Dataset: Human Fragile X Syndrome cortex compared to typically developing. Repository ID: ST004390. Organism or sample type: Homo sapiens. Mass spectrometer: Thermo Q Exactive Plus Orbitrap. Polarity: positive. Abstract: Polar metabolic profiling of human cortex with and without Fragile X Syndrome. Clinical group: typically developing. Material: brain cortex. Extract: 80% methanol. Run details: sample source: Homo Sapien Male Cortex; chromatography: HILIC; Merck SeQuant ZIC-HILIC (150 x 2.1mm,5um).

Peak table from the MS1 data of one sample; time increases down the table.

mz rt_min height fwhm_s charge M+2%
240.143 2.06 2.9e5 7 - -
426.321 2.06 2.6e5 6 - -
583.198 2.06 2.6e5 10 - -
199.108 2.06 2.6e5 7 - -
332.218 2.06 2.5e5 7 - -
187.144 2.06 2.4e5 19 - -
233.096 2.06 2.3e5 6 - -
332.164 2.06 2.3e5 4 - -
652.337 2.06 2.2e5 6 - -
213.160 2.06 2.1e5 16 - -
199.097 2.06 2.0e5 16 - -
103.039 2.06 1.8e5 7 - -
317.094 2.06 1.7e5 6 - -
567.350 2.06 1.7e5 10 - -
167.034 2.06 1.7e5 11 - -
561.303 2.06 1.6e5 6 - -
180.102 2.06 1.6e5 23 - -
530.104 2.06 1.6e5 13 - -
172.133 2.06 1.5e5 36 - -
360.194 2.06 1.3e5 9 - -
767.465 2.06 1.3e5 7 - -
103.055 2.06 1.2e5 10 - -
608.312 2.08 8.5e5 6 - -
230.158 2.08 5.8e5 9 1 -
486.292 2.08 5.7e5 9 1 -
548.291 2.08 4.4e5 6 - -
385.244 2.08 3.0e5 11 - -
564.286 2.08 3.0e5 6 - -
456.282 2.08 2.9e5 6 - -
286.201 2.08 2.8e5 10 - -
368.229 2.08 2.7e5 12 - -
675.346 2.08 2.7e5 7 - -
465.282 2.08 2.6e5 7 - -
261.144 2.08 2.4e5 9 - -
415.255 2.08 2.3e5 9 - -
257.149 2.08 2.1e5 7 - -
201.160 2.08 2.1e5 23 - -
434.195 2.08 2.1e5 7 - -
328.187 2.08 2.0e5 7 - -
557.329 2.08 1.7e5 7 - -
277.118 2.08 1.7e5 10 - -
382.208 2.08 1.5e5 7 - -
346.197 2.08 1.5e5 6 - -
471.354 2.08 1.2e5 9 - -
364.186 2.08 1.2e5 9 - -
228.123 2.08 1.1e5 35 - -
135.044 2.08 9.0e4 16 - -
152.107 2.08 8.6e4 11 - -
319.137 2.08 8.4e4 12 - -
243.134 2.11 6.2e5 17 1 -
504.265 2.11 6.1e5 9 - -
331.187 2.11 2.3e5 9 - -
213.123 2.11 1.8e5 17 - -
332.181 2.11 1.4e5 12 - -
217.024 2.11 9.0e4 14 - -
572.814 2.13 1.7e5 17 - -
568.334 2.13 1.2e5 10 - -
737.419 2.13 8.3e4 9 - -
147.065 2.13 8.2e4 35 - -
219.080 2.16 3.1e5 32 - -
260.186 2.16 2.8e5 30 - -
161.060 2.16 1.1e5 16 - -
463.266 2.16 1.0e5 14 - -
427.255 2.16 8.0e4 14 - -
460.239 2.18 5.5e5 16 - -
232.137 2.18 1.7e5 19 - -
187.116 2.18 1.6e5 20 - -
308.091 2.18 9.7e4 38 - -
295.165 2.20 5.0e5 33 1 -
186.058 2.20 3.7e5 43 - -
184.060 2.20 2.7e5 19 - -
190.053 2.20 2.2e5 28 - -
520.313 2.20 1.9e5 26 - -
305.170 2.20 1.0e5 23 - -
117.103 2.20 9.8e4 9 - -
213.094 2.20 8.7e4 143 - -
302.063 2.20 7.3e4 25 - -
365.182 2.23 6.8e5 20 2 -
125.108 2.23 4.1e5 22 - -
237.123 2.23 4.0e5 45 - -
300.192 2.23 1.8e5 90 - -
729.356 2.23 1.3e5 16 - -
140.107 2.23 1.1e5 22 - -
198.059 2.23 8.5e4 13 - -
160.133 2.23 8.4e4 12 - -
354.213 2.23 8.1e4 22 - -
304.212 2.23 7.1e4 14 - -
143.118 2.25 3.0e5 30 - -
99.092 2.25 2.0e5 12 - -
235.111 2.25 1.9e5 51 - -
87.092 2.25 1.3e5 12 - -
206.154 2.25 1.1e5 26 - -
274.176 2.25 1.1e5 46 - -
141.139 2.25 1.1e5 10 - -
214.099 2.25 9.9e4 51 - -
183.149 2.25 8.0e4 35 - -
157.086 2.25 6.3e4 10 - -
295.129 2.25 6.2e4 19 - -
387.224 2.25 5.9e4 16 - -
198.112 2.25 4.9e4 14 - -
495.281 2.28 3.3e5 25 1 -
232.190 2.28 2.6e5 69 - -
222.079 2.28 2.4e5 39 - -
168.113 2.28 1.1e5 26 - -
129.091 2.28 1.1e5 16 - -
202.053 2.28 9.6e4 48 - -
330.202 2.30 2.9e5 49 - -
182.081 2.30 9.8e4 26 - -
377.181 2.30 8.6e4 28 - -
173.128 2.30 8.3e4 19 - -
168.102 2.30 6.2e4 13 - -
145.032 2.33 1.9e5 38 - -
260.059 2.33 1.7e5 19 - -
226.913 2.33 1.6e5 12 - -
105.954 2.33 1.5e5 32 - -
224.914 2.33 1.4e5 12 - -
124.043 2.33 1.3e5 14 - -
165.112 2.33 5.8e4 13 - -
146.060 2.35 6.1e5 19 - -
156.102 2.35 1.8e5 45 - -
265.103 2.35 1.4e5 35 - -
154.086 2.35 1.3e5 92 - -
249.095 2.35 1.0e5 46 - -
435.223 2.35 9.3e4 27 - -
336.671 2.35 8.5e4 16 - -
301.060 2.37 6.2e5 32 - -
138.091 2.37 5.9e5 29 1 -
368.181 2.37 1.0e5 53 - -
212.087 2.37 8.5e4 10 - -
178.086 2.37 6.1e4 12 - -
136.076 2.40 3.6e5 65 - -
212.091 2.40 1.8e5 13 - -
187.107 2.40 5.7e4 22 - -
131.070 2.40 5.4e4 7 - -
248.091 2.42 6.5e5 58 - -
83.086 2.42 7.3e4 46 - -
594.581 2.42 7.2e4 16 - -
174.076 2.45 2.6e5 29 - -
152.064 2.45 1.3e5 12 - -
266.115 2.45 1.3e5 56 - -
156.065 2.45 1.3e5 17 - -
920.494 2.45 1.1e5 48 - -
204.069 2.47 4.5e5 58 - -
278.038 2.47 2.3e5 25 - -
147.076 2.47 2.2e5 66 - -
481.265 2.47 1.7e5 29 - -
169.097 2.47 1.5e5 29 - -
131.162 2.47 1.2e5 87 - -
207.123 2.47 9.0e4 45 - -
280.036 2.47 8.3e4 9 - -
178.107 2.47 7.6e4 30 - -
788.462 2.47 7.0e4 13 - -
302.150 2.47 5.9e4 27 - -
223.096 2.47 5.7e4 29 - -
149.060 2.47 5.6e4 32 - -
120.089 2.47 5.2e4 10 - -
84.045 2.49 6.3e5 33 - -
168.069 2.49 4.8e5 7 - -
129.066 2.49 4.5e5 59 - -
124.076 2.49 2.1e5 38 - -
156.999 2.49 1.5e5 17 - -
205.086 2.49 1.3e5 68 - -
265.133 2.49 1.3e5 20 - -
365.207 2.49 9.7e4 134 - -
212.105 2.49 7.4e4 12 - -
190.107 2.52 4.6e5 72 - -
292.300 2.52 4.1e5 6 - -
530.529 2.52 3.5e5 12 1 -
270.154 2.52 3.3e5 79 - -
264.268 2.52 3.2e5 7 - -
134.060 2.52 2.6e5 17 - -
548.540 2.52 2.5e5 7 - -
284.295 2.52 2.1e5 13 - -
194.065 2.52 1.9e5 43 - -
133.076 2.52 1.5e5 12 - -
382.160 2.52 1.3e5 46 - -
213.138 2.52 1.3e5 22 - -
107.071 2.52 8.4e4 45 - -
364.150 2.52 6.8e4 19 - -
175.131 2.52 5.2e4 10 - -
184.181 2.52 4.5e4 10 - -
172.112 2.54 8.6e5 7 - -
558.561 2.54 6.7e5 12 1 -
279.093 2.54 6.1e5 14 1 -
183.113 2.54 3.2e5 38 - -
435.167 2.54 3.0e5 10 - -
243.185 2.54 2.9e5 12 - -
183.186 2.54 2.7e5 19 - -
198.128 2.54 2.7e5 7 - -
131.064 2.54 2.6e5 12 - -
444.405 2.54 2.3e5 7 - -
182.190 2.54 2.3e5 10 - -
423.130 2.54 2.3e5 9 - -
122.081 2.54 2.0e5 58 - -
94.066 2.54 2.0e5 26 - -
200.143 2.54 1.9e5 7 - -
369.083 2.54 1.6e5 14 - -
352.184 2.54 1.5e5 19 - -
106.065 2.54 1.4e5 14 - -
183.095 2.54 1.4e5 9 - -
229.170 2.54 1.3e5 22 - -
290.074 2.54 1.3e5 12 - -
188.107 2.54 1.0e5 9 - -
176.020 2.54 9.8e4 14 - -
373.321 2.54 9.1e4 51 - -
134.081 2.54 7.9e4 22 - -
129.139 2.54 7.7e4 25 - -
123.092 2.54 6.4e4 20 - -
245.165 2.54 6.0e4 12 - -
133.032 2.57 4.5e5 51 - -
152.100 2.57 8.4e4 25 - -
159.075 2.57 7.0e4 13 - -
338.341 2.57 6.3e4 14 - -
424.263 2.57 5.1e4 10 - -
249.159 2.59 1.6e5 25 - -
316.186 2.59 1.2e5 40 - -
298.346 2.59 1.1e5 58 - -
100.073 2.59 9.8e4 14 - -
298.186 2.59 7.5e4 17 - -
178.035 2.59 7.1e4 22 - -
128.143 2.59 5.9e4 16 - -
241.180 2.59 5.7e4 27 - -
116.053 2.61 1.1e5 48 - -
232.064 2.61 6.8e4 23 - -
316.284 2.61 6.7e4 23 - -
176.054 2.61 5.3e4 12 - -
146.063 2.64 6.6e5 52 - -
104.053 2.64 6.5e5 39 - -
168.123 2.64 1.5e5 27 - -
181.072 2.64 9.9e4 19 - -
212.105 2.64 7.5e4 14 - -
101.073 2.64 6.9e4 16 - -
116.062 2.64 5.7e4 12 - -
400.244 2.64 5.6e4 16 - -
297.242 2.64 4.9e4 10 - -
125.071 2.66 1.5e5 33 - -
146.081 2.66 1.0e5 40 - -
202.107 2.66 6.4e4 22 - -
182.081 2.66 6.3e4 6 - -
112.051 2.66 5.7e4 12 - -
404.142 2.66 5.6e4 14 - -
99.027 2.66 5.4e4 19 - -
187.096 2.66 4.9e4 12 - -
558.561 2.69 5.4e5 6 - -
233.165 2.69 1.8e5 25 - -
211.108 2.69 9.9e4 32 - -
298.097 2.69 7.3e4 23 - -
132.066 2.69 5.7e4 17 - -
205.072 2.69 5.6e4 14 - -
188.128 2.71 1.5e5 49 - -
174.112 2.71 1.3e5 78 - -
444.404 2.71 1.0e5 16 - -
199.108 2.71 9.3e4 53 - -
219.113 2.71 8.5e4 39 - -
214.253 2.71 8.4e4 38 - -
98.072 2.71 7.5e4 69 - -
227.127 2.71 6.7e4 13 - -
327.210 2.71 5.0e4 10 - -
132.044 2.74 7.7e5 14 1 -
180.065 2.74 2.5e5 36 - -
89.079 2.74 1.9e5 147 - -
318.166 2.74 1.1e5 43 - -
383.217 2.74 9.8e4 46 - -
82.066 2.74 8.2e4 38 - -
171.121 2.74 4.9e4 12 - -
193.072 2.76 3.0e5 39 - -
251.048 2.76 2.8e5 32 - -
105.034 2.76 2.7e5 36 - -
214.051 2.76 1.1e5 27 - -
131.118 2.76 8.1e4 43 - -
127.050 2.76 6.0e4 10 - -
206.139 2.78 3.0e5 29 - -
127.087 2.78 2.8e5 35 - -
148.097 2.78 2.4e5 30 - -
248.111 2.78 1.1e5 43 - -
239.077 2.78 1.0e5 33 - -
84.045 2.81 6.2e5 27 - -
159.113 2.81 3.1e5 142 - -
86.006 2.81 6.6e4 32 - -
139.087 2.81 4.8e4 10 - -
119.086 2.83 4.6e5 12 - -
303.074 2.83 2.9e5 58 - -
146.165 2.83 8.1e4 9 - -
115.050 2.83 8.1e4 19 - -
305.170 2.83 7.5e4 22 - -
173.100 2.83 7.1e4 16 - -
105.074 2.83 6.6e4 12 - -
159.092 2.83 6.4e4 12 - -
188.139 2.83 6.3e4 12 - -
663.453 2.83 5.5e4 12 - -
467.250 2.86 6.0e5 53 1 -
493.265 2.86 2.8e5 33 - -
211.119 2.86 1.7e5 26 - -
102.128 2.86 1.5e5 152 - -
181.061 2.86 1.2e5 46 - -
465.281 2.86 7.4e4 16 - -
482.269 2.86 6.1e4 10 - -
86.061 2.88 5.2e5 52 - -
497.260 2.88 3.3e5 42 1 -
274.110 2.88 6.7e4 17 - -
191.164 2.88 6.7e4 20 - -
123.041 2.90 4.4e5 7 - -
268.137 2.90 9.2e4 68 - -
123.043 2.93 4.7e5 17 - -
530.529 2.93 3.5e5 10 - -
368.425 2.93 2.7e5 98 - -
73.077 2.93 2.1e5 12 - -
247.173 2.93 1.7e5 40 - -
89.071 2.93 1.4e5 14 - -
137.107 2.93 1.2e5 23 - -
120.102 2.93 1.1e5 19 - -
340.393 2.93 1.0e5 49 - -
312.362 2.93 9.2e4 45 - -
84.081 2.93 8.8e4 22 - -
175.131 2.93 5.6e4 12 - -
136.022 2.95 4.1e5 159 - -
79.042 2.95 2.1e5 7 - -
78.034 2.95 2.0e5 22 - -
105.045 2.95 1.7e5 17 - -
315.184 2.95 1.6e5 20 - -
324.166 2.95 8.8e4 22 - -
551.211 2.95 6.6e4 13 - -
287.100 2.98 8.7e5 58 1 -
123.063 2.98 6.1e5 20 - -
123.047 2.98 4.9e5 17 - -
298.157 2.98 1.3e5 27 - -
487.218 2.98 1.1e5 46 - -
88.077 2.98 1.1e5 17 - -
201.102 2.98 1.0e5 36 - -
284.961 2.98 9.3e4 53 - -
233.156 2.98 7.4e4 13 - -
103.055 2.98 6.4e4 22 - -
156.042 3.00 1.8e5 22 - -
304.211 3.00 1.1e5 16 - -
486.291 3.00 7.9e4 24 - -
190.050 3.02 7.3e5 35 1 -
103.956 3.02 5.9e5 12 - -
119.060 3.02 5.3e5 19 - -
105.954 3.02 4.0e5 13 - -
90.092 3.02 3.8e5 7 - -
172.112 3.02 3.4e5 6 - -
79.022 3.02 2.6e5 16 - -
235.118 3.02 2.2e5 35 - -
218.048 3.02 1.9e5 32 - -
79.042 3.02 1.9e5 10 - -
127.123 3.02 1.3e5 10 - -
201.123 3.02 9.5e4 40 - -
158.154 3.05 8.6e5 144 1 -
96.045 3.05 6.3e5 22 - -
279.093 3.05 5.8e5 6 - -
167.093 3.05 4.5e5 17 - -
202.180 3.05 4.4e5 29 - -
154.050 3.05 3.8e5 22 - -
115.087 3.05 3.0e5 14 - -
114.128 3.05 2.5e5 6 - -
608.311 3.05 1.6e5 10 - -
352.184 3.05 1.6e5 14 - -
133.079 3.05 1.6e5 65 - -
70.066 3.05 1.5e5 52 - -
177.066 3.05 1.2e5 24 - -
170.093 3.05 1.1e5 30 - -
161.096 3.05 8.7e4 88 - -
273.144 3.05 7.5e4 19 - -
420.331 3.05 7.0e4 16 - -
205.097 3.05 6.5e4 16 - -
123.067 3.07 3.5e5 22 - -
123.011 3.07 3.4e5 14 - -
150.077 3.07 1.5e5 23 - -
108.045 3.07 1.2e5 29 - -
97.040 3.07 9.6e4 16 - -
204.137 3.07 7.3e4 13 - -
285.334 3.07 6.2e4 16 - -
247.107 3.09 7.2e5 62 - -
124.062 3.09 4.4e5 7 - -
123.045 3.09 2.6e5 17 - -
112.076 3.09 1.9e5 23 - -
417.215 3.09 9.4e4 78 - -
132.089 3.09 8.7e4 126 - -
176.092 3.09 8.0e4 19 - -
82.014 3.09 5.5e4 35 - -
119.086 3.12 5.2e5 14 - -
123.101 3.12 2.1e5 7 - -
277.118 3.12 1.8e5 17 - -
453.233 3.12 1.6e5 19 - -
175.061 3.12 8.6e4 6 - -
210.112 3.12 5.6e4 9 - -
130.086 3.14 6.7e5 25 - -
310.128 3.14 2.5e5 35 - -
157.097 3.14 1.5e5 16 - -
259.107 3.14 1.2e5 33 - -
245.089 3.14 8.9e4 38 - -
153.091 3.14 8.0e4 30 - -
202.107 3.14 6.9e4 9 - -
215.175 3.17 7.6e4 16 - -
274.176 3.17 5.5e4 26 - -
284.331 3.19 2.3e5 74 - -
173.100 3.19 1.2e5 30 - -
919.490 3.19 9.4e4 49 - -
120.066 3.19 8.7e4 42 - -
159.092 3.19 7.0e4 14 - -
